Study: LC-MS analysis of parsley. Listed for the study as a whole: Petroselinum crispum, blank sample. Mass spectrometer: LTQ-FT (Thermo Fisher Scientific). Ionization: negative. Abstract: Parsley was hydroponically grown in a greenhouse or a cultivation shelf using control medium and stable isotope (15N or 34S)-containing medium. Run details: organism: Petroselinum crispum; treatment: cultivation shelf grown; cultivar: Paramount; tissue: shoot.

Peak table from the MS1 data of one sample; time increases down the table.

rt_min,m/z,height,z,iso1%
39.70,535.1989,6.1e4,-,-
39.70,849.3002,5.9e4,-,-
39.70,525.2186,5.4e4,-,-
39.70,647.2179,5.2e4,-,-
39.70,681.1749,2.4e4,-,-
39.70,413.1084,2.2e4,-,-
39.70,613.2146,2.0e4,-,-
39.70,354.1830,1.8e4,-,-
39.70,833.3054,1.7e4,-,-
39.70,673.2244,1.6e4,-,-
39.70,267.1065,1.2e4,-,-
39.76,379.1609,1.3e5,1,16
39.76,327.1081,7.5e4,-,-
39.76,371.0979,7.4e4,-,-
39.76,397.1872,6.1e4,-,-
39.76,343.0492,3.6e4,-,-
39.76,843.3862,3.0e4,-,-
39.76,847.2840,2.9e4,-,-
39.76,551.1763,2.4e4,-,-
39.76,597.1461,2.1e4,-,-
39.76,693.2609,1.4e4,-,-
39.83,341.0877,1.4e5,-,-
39.83,385.0774,1.0e5,1,21
39.83,869.3270,4.7e4,-,-
39.83,757.1839,3.5e4,-,-
39.83,967.4307,2.8e4,-,-
39.83,488.0885,2.6e4,-,-
39.83,477.2335,1.4e4,-,-
39.88,450.1761,6.6e4,-,-
39.88,649.2318,6.4e4,-,-
39.88,751.2646,5.1e4,-,-
39.88,1041.3672,5.0e4,-,-
39.88,401.1451,4.5e4,-,-
39.88,449.1669,4.3e4,-,-
39.88,909.3237,3.5e4,-,-
39.88,603.1911,3.0e4,-,-
39.88,607.1864,2.1e4,-,-
39.88,960.4459,2.0e4,-,-
39.95,499.1454,7.3e4,1,34
39.95,619.1650,5.7e4,-,-
39.95,511.1662,4.4e4,-,-
39.95,587.1591,3.4e4,-,-
39.95,495.2072,2.9e4,-,-
40.01,565.1773,7.7e4,-,-
40.01,341.1238,5.4e4,-,-
40.01,589.1763,4.4e4,-,-
40.01,181.0717,3.8e4,-,-
40.01,829.4049,2.5e4,-,-
40.01,485.1654,2.2e4,-,-
40.07,487.0911,6.9e4,-,-
40.07,485.2241,6.3e4,1,30
40.07,573.1810,5.1e4,-,-
40.07,1007.3508,3.4e4,-,-
40.07,377.1819,3.1e4,-,-
40.07,473.2016,1.5e4,-,-
40.07,521.1568,1.3e4,-,-
40.12,463.2181,1.5e5,1,24
40.12,469.1344,4.2e4,-,-
40.12,387.2028,3.8e4,-,-
40.12,747.2356,3.7e4,-,-
40.12,521.2221,3.3e4,-,-
40.12,911.3887,1.4e4,-,-
40.18,723.3092,1.5e5,1,39
40.18,749.3576,1.5e5,-,-
40.18,375.1659,1.2e5,1,18
40.18,877.3682,9.4e4,1,39
40.18,802.3593,3.9e4,-,-
40.18,709.1609,3.0e4,-,-
40.24,415.1611,1.6e5,1,18
40.24,776.3007,6.3e4,-,-
40.24,859.4093,5.9e4,-,-
40.24,475.1264,4.2e4,-,-
40.24,487.1469,3.7e4,-,-
40.24,401.1093,3.3e4,-,-
40.30,369.1553,8.2e4,-,-
40.30,693.1677,7.5e4,-,-
40.30,347.1242,2.6e4,-,-
40.30,489.1021,2.3e4,-,-
40.36,845.3083,9.4e4,1,47
40.36,1103.2682,5.4e4,-,-
40.36,767.2248,5.4e4,-,-
40.36,737.1555,4.3e4,-,-
40.36,509.0989,1.7e4,-,-
40.36,673.2313,1.6e4,-,-
40.39,651.2890,7.4e4,-,-
40.39,776.3663,7.2e4,-,-
40.39,665.2146,2.7e4,-,-
40.39,801.3423,2.2e4,-,-
40.39,793.3264,2.0e4,-,-
40.44,431.1558,1.3e5,1,22
40.44,503.1712,1.2e5,-,-
40.44,843.1049,3.8e4,-,-
40.44,964.8362,3.6e4,-,-
40.44,677.2215,3.6e4,-,-
40.44,385.1159,3.3e4,-,-
40.44,771.2896,2.8e4,-,-
40.44,696.1580,2.5e4,-,-
40.44,573.1448,2.1e4,-,-
40.44,643.4078,1.4e4,-,-
40.44,557.2430,1.3e4,-,-
40.44,161.0457,1.2e4,-,-
40.49,687.3081,1.5e5,1,35
40.49,843.2561,1.3e5,1,32
40.49,1133.3123,7.3e4,-,-
40.49,384.1146,7.2e4,-,-
40.49,365.1814,6.0e4,-,-
40.49,504.1547,4.7e4,-,-
40.49,833.3665,4.5e4,-,-
40.49,501.1832,4.2e4,-,-
40.49,569.2084,3.5e4,-,-
40.49,795.3315,2.8e4,-,-
40.49,614.1635,2.7e4,-,-
40.55,629.2506,1.5e5,1,26
40.55,831.3518,1.2e5,1,33
40.55,235.1187,7.9e4,-,-
40.55,451.1821,7.6e4,-,-
40.55,875.3142,7.5e4,-,-
40.55,543.1710,4.0e4,-,-
40.55,681.2026,2.9e4,-,-
40.55,951.3585,2.4e4,-,-
40.55,405.1776,2.3e4,-,-
40.55,595.2207,1.6e4,-,-
40.59,819.3502,1.6e5,1,40
40.59,713.2882,1.4e5,1,28
40.59,823.1958,1.3e5,1,43
40.59,723.2692,9.2e4,-,-
40.59,849.3007,8.7e4,-,-
40.59,741.3197,8.1e4,1,38
40.59,660.2139,6.5e4,1,36
40.59,437.2029,6.1e4,-,-
40.59,909.3242,5.8e4,-,-
40.59,841.3800,4.5e4,-,-
40.59,449.1663,4.1e4,-,-
40.59,455.1409,3.3e4,-,-
40.59,675.7606,1.6e4,-,-
40.59,560.7609,1.5e4,-,-
40.59,477.2312,1.3e4,-,-
40.65,491.0502,1.3e5,1,22
40.65,338.0878,1.1e5,-,-
40.65,750.1992,4.9e4,-,-
40.65,539.2311,2.3e4,-,-
40.65,506.1933,2.1e4,-,-
40.65,560.3295,1.8e4,-,-
40.70,631.2593,9.9e4,-,-
40.70,873.3041,8.8e4,1,41
40.70,417.1775,6.5e4,-,-
40.70,647.2162,5.8e4,-,-
40.70,565.2503,4.7e4,-,-
40.70,913.3989,2.5e4,-,-
40.70,267.0878,2.5e4,-,-
40.70,519.1155,2.0e4,-,-
40.76,757.2543,7.1e4,1,41
40.76,419.1922,4.8e4,-,-
40.76,347.1716,2.5e4,-,-
40.76,443.1208,2.3e4,-,-
40.76,481.1910,1.7e4,-,-
40.81,828.2621,1.1e5,-,-
40.81,833.3446,8.8e4,-,-
40.81,865.3304,7.3e4,-,-
40.81,807.3298,6.6e4,-,-
40.81,741.2565,6.5e4,-,-
40.81,325.0928,5.8e4,-,-
40.81,623.1984,5.4e4,-,-
40.81,613.2096,4.6e4,-,-
40.81,754.2562,4.6e4,-,-
40.81,478.1564,4.3e4,-,-
40.81,253.0928,3.6e4,-,-
40.81,487.1456,3.3e4,-,-
40.81,227.0772,3.1e4,-,-
40.81,447.1523,3.1e4,-,-
40.81,523.2030,3.1e4,-,-
40.81,959.6943,2.4e4,-,-
40.81,339.0943,2.1e4,-,-
40.81,483.7190,1.5e4,-,-
40.81,495.2078,1.2e4,-,-
40.87,549.1836,4.9e4,-,-
40.87,748.6516,2.2e4,-,-
40.87,789.6323,2.0e4,-,-
40.87,610.5738,1.9e4,-,-
40.87,401.1452,1.9e4,-,-
40.94,453.2338,1.6e5,1,23
40.94,855.3499,1.5e5,1,43
40.94,375.1660,1.0e5,-,-
40.94,607.2600,9.7e4,-,-
40.94,753.2596,4.1e4,-,-
40.94,581.1862,3.6e4,-,-
40.94,539.2345,3.0e4,-,-
40.94,191.0562,1.6e4,-,-
41.01,965.3881,7.9e4,1,52
41.01,307.1396,5.3e4,-,-
41.01,524.1983,4.3e4,-,-
41.01,595.2254,3.5e4,-,-
41.01,519.2105,3.4e4,-,-
41.01,516.2311,3.2e4,-,-
41.01,269.0875,1.6e4,-,-
41.07,973.3502,1.1e5,-,-
41.07,513.1612,1.1e5,1,28
41.07,799.3002,7.7e4,1,53
41.07,475.1716,6.0e4,-,-
41.07,504.1503,5.9e4,-,-
41.07,263.0926,4.3e4,-,-
41.07,408.1505,3.7e4,-,-
41.07,429.1752,3.1e4,-,-
41.07,433.1691,1.8e4,-,-
41.07,363.1105,1.6e4,-,-
41.13,683.2556,1.3e5,1,38
41.13,345.1552,1.1e5,1,13
41.13,863.3183,5.3e4,-,-
41.13,858.3082,4.9e4,-,-
41.13,759.2704,4.3e4,-,-
41.13,811.3002,3.0e4,-,-
41.13,487.0909,2.3e4,-,-
41.19,413.1089,1.5e5,1,21
41.19,469.1349,1.3e5,-,-
41.19,629.2064,1.2e5,1,29
41.19,423.1294,4.7e4,-,-
41.19,479.1798,2.5e4,-,-
41.24,393.1772,1.3e5,1,19
41.24,369.1190,7.1e4,-,-
41.24,825.3412,4.8e4,-,-
41.24,577.2488,4.6e4,-,-
41.24,501.2463,3.3e4,-,-
41.24,867.3484,2.9e4,-,-
41.24,515.1770,2.4e4,-,-
41.24,161.0454,1.1e4,-,-
41.31,565.2493,5.7e4,-,-
41.31,433.1352,4.2e4,-,-
41.31,403.1613,4.0e4,-,-
41.31,361.1657,2.4e4,-,-
41.31,537.2227,2.1e4,-,-
41.36,491.1775,1.0e5,1,22
41.36,551.2339,6.8e4,-,-
41.36,365.0511,5.9e4,-,-
41.36,471.2091,5.4e4,-,-
41.36,431.1924,4.8e4,-,-
41.36,631.2601,4.3e4,-,-
41.36,391.1979,3.7e4,-,-
41.36,389.1813,2.7e4,-,-
41.36,429.1392,2.6e4,-,-
41.36,875.3151,2.5e4,-,-
41.36,562.0764,2.4e4,-,-
41.36,589.2524,2.3e4,-,-
41.36,385.1520,1.5e4,-,-
41.36,371.1708,1.5e4,-,-
41.42,679.1518,9.9e4,-,-
41.42,681.1658,4.3e4,-,-
41.42,593.2846,2.4e4,-,-
41.42,526.2190,2.0e4,-,-
41.42,435.1862,1.4e4,-,-
41.49,463.2181,9.6e4,-,-
41.49,609.1469,8.8e4,-,-
41.49,593.2071,5.6e4,-,-
41.49,607.2607,5.1e4,-,-
41.49,465.2341,4.6e4,-,-
41.49,583.2216,3.5e4,-,-
41.49,483.2069,2.4e4,-,-
41.57,765.3183,1.3e5,-,-
41.57,433.2077,8.6e4,-,-
41.57,381.1914,7.6e4,-,-
41.57,303.0908,5.5e4,-,-
41.57,451.1810,2.5e4,-,-
41.62,657.2753,1.7e5,-,-
41.62,493.1936,1.4e5,-,-
41.62,707.2931,1.0e5,-,-
41.62,713.3028,9.0e4,-,-
41.62,545.2197,3.7e4,-,-
41.69,691.1516,1.6e5,-,-
41.69,705.2598,1.4e5,-,-
41.69,887.2472,7.2e4,-,-
41.69,689.1457,4.7e4,-,-
41.69,423.1297,4.7e4,-,-
41.69,518.4647,2.7e4,-,-
41.75,453.2352,5.5e4,-,-
41.75,562.9578,5.4e4,-,-
41.75,1120.6162,5.2e4,-,-
41.75,671.2638,4.5e4,-,-
41.75,704.1018,4.2e4,-,-
41.75,388.0870,3.4e4,-,-
41.75,847.0745,3.0e4,-,-
41.79,827.2577,1.0e5,1,50
41.79,717.2593,6.1e4,-,-
41.79,651.3963,6.0e4,-,-
41.79,650.9895,5.9e4,-,-
41.79,614.7441,5.7e4,-,-
41.79,962.2470,4.3e4,-,-
41.79,705.1078,3.9e4,-,-
41.79,325.1241,3.6e4,-,-
41.79,325.1518,3.5e4,-,-
41.79,650.8498,1.8e4,-,-
41.83,845.3441,9.5e4,1,57
41.83,130.2411,6.7e4,-,-
41.83,675.1469,5.3e4,-,-
41.83,516.9753,5.1e4,-,-
41.83,1031.2184,4.5e4,-,-
41.83,561.1988,4.3e4,-,-
41.83,966.1403,3.2e4,-,-
41.87,837.3375,6.9e4,-,-
41.87,517.7194,6.5e4,-,-
41.87,677.0291,3.9e4,-,-
41.87,650.5960,2.8e4,-,-
41.87,325.1432,2.6e4,-,-
41.93,419.1930,1.6e5,-,-
41.93,589.1767,1.6e5,1,27
41.93,861.2890,1.2e5,1,36
41.93,893.3066,1.1e5,1,43
41.93,373.1870,8.3e4,-,-
41.93,835.3625,6.9e4,1,37
41.93,1069.3732,5.4e4,-,-
41.93,731.2842,4.3e4,-,-
41.93,328.1009,2.5e4,-,-
41.98,757.2545,7.0e4,-,-
41.98,441.1979,6.7e4,-,-
41.98,857.2770,5.6e4,-,-
41.98,459.1135,5.4e4,-,-
41.98,748.6484,3.4e4,-,-
42.03,883.2870,1.6e5,-,-
42.03,471.1849,1.1e5,1,32
42.03,473.2010,7.3e4,-,-
42.03,581.1887,5.5e4,-,-
42.03,829.2720,5.3e4,-,-
42.03,427.1977,5.0e4,-,-
42.03,885.2852,5.0e4,-,-
42.03,475.2174,4.7e4,-,-
42.03,889.3751,3.3e4,-,-
42.03,919.3022,3.1e4,-,-
42.03,879.3914,2.3e4,-,-
42.08,719.2766,1.2e5,1,30
42.08,643.2244,1.1e5,1,38
42.08,454.1718,6.9e4,-,-
42.08,767.2706,4.4e4,-,-
42.08,531.1762,2.6e4,-,-
42.12,823.1925,1.1e5,1,42
42.12,579.2655,1.0e5,-,-
42.12,439.1818,6.1e4,-,-
42.12,523.1702,4.4e4,-,-
42.17,607.1303,1.6e5,1,28
42.17,935.2453,9.6e4,-,-
42.17,557.1847,8.7e4,-,-
42.17,783.2331,8.6e4,1,38
42.17,593.2081,7.5e4,1,32
42.17,547.1665,4.7e4,-,-
42.17,750.2063,4.3e4,-,-
42.17,535.1085,2.5e4,-,-
42.17,387.1669,1.0e4,-,-
42.23,375.1658,1.6e5,1,21
42.23,759.2899,1.0e5,1,31
42.23,345.1553,9.8e4,-,-
42.23,387.1299,8.8e4,-,-
42.23,441.1759,8.8e4,-,-
42.23,1021.2442,8.0e4,1,42
42.23,829.3530,7.1e4,-,-
42.23,833.3462,5.7e4,-,-
42.23,341.1241,5.1e4,-,-
42.23,463.2168,4.2e4,-,-
42.23,675.1922,4.1e4,-,-
42.23,655.1512,3.7e4,-,-
42.23,747.0948,2.3e4,-,-
42.23,429.1760,2.3e4,-,-
42.23,191.0561,1.9e4,-,-
42.23,663.2870,1.9e4,-,-
42.29,503.2496,9.9e4,-,-
42.29,431.1926,3.8e4,-,-
42.29,581.3197,1.6e4,-,-
42.35,593.2819,1.4e5,1,31
42.35,545.1511,1.4e5,1,25
42.35,583.2254,5.7e4,-,-
42.35,695.2147,5.3e4,-,-
42.35,631.2594,4.2e4,-,-
42.35,649.2359,2.9e4,-,-
42.35,525.2219,2.9e4,-,-
42.35,589.2508,2.2e4,-,-
42.40,613.2126,1.1e5,-,-
42.40,651.2651,1.1e5,1,38
42.40,451.1820,1.0e5,-,-
42.40,873.2994,9.6e4,1,48
42.40,465.2339,9.5e4,-,-
42.40,877.3308,5.8e4,-,-
42.40,405.1766,4.0e4,-,-
42.40,809.2941,3.3e4,-,-
42.40,539.2313,2.1e4,-,-
42.40,367.1976,1.8e4,-,-
42.47,771.1952,5.7e4,-,-
42.47,629.2445,5.5e4,-,-
42.47,725.1968,4.9e4,-,-
42.47,524.1983,4.8e4,-,-
42.47,623.2001,2.8e4,-,-
42.47,765.2907,1.9e4,-,-
42.47,359.1212,1.7e4,-,-
42.47,505.1924,1.4e4,-,-
42.54,543.1711,7.5e4,-,-
42.54,517.1560,3.8e4,-,-
42.54,379.1967,2.5e4,-,-
42.54,495.2076,1.2e4,-,-
42.61,591.2677,6.8e4,1,28
42.61,847.3202,5.1e4,-,-
42.61,377.1820,4.6e4,-,-
42.61,817.3119,4.6e4,-,-
42.61,479.2142,4.0e4,-,-
42.61,421.2089,2.7e4,-,-
42.61,311.1129,1.9e4,-,-
